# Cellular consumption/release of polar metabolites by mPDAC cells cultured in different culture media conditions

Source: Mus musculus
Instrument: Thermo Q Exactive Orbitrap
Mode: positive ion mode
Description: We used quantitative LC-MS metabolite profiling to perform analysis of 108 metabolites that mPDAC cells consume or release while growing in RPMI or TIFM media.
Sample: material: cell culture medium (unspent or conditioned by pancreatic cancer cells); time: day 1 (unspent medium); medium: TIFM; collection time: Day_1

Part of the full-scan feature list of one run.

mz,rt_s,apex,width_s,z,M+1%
287.153,485,2.2e5,6,-,-
116.011,485,1.6e5,8,-,-
384.008,485,1.5e5,6,-,-
74.239,485,1.2e5,8,-,-
103.087,485,1.2e5,16,-,-
211.106,486,5.5e5,11,-,-
121.101,486,5.4e5,12,-,-
437.232,486,3.4e5,8,-,-
415.212,486,2.5e5,82,-,-
271.143,486,1.7e5,21,-,-
333.169,486,1.6e5,12,-,-
116.094,486,1.6e5,17,-,-
173.137,486,1.5e5,18,-,-
306.182,486,1.5e5,16,-,-
219.133,486,1.4e5,18,-,-
444.165,487,7.2e5,15,-,-
505.262,487,3.5e5,11,-,-
214.100,487,2.3e5,34,-,-
150.059,487,2.1e5,11,-,-
346.153,487,2.1e5,14,-,-
366.132,487,1.4e5,11,-,-
115.992,487,9.9e4,8,-,-
675.288,488,3.4e5,7,-,-
448.124,488,3.3e5,14,-,-
423.124,488,3.2e5,13,-,-
366.187,488,2.3e5,12,-,-
163.098,488,1.9e5,14,-,-
504.266,488,1.3e5,7,-,-
512.223,488,1.3e5,8,-,-
163.108,488,1.1e5,8,-,-
365.191,488,9.7e4,13,-,-
288.193,488,9.4e4,12,-,-
229.200,488,8.8e4,13,-,-
281.090,488,8.4e4,12,-,-
79.990,488,6.6e4,12,-,-
449.120,490,6.8e5,15,-,-
322.168,490,6.2e5,11,-,-
367.128,490,6.1e5,13,-,-
556.234,490,5.9e5,11,-,-
666.306,490,2.7e5,8,-,-
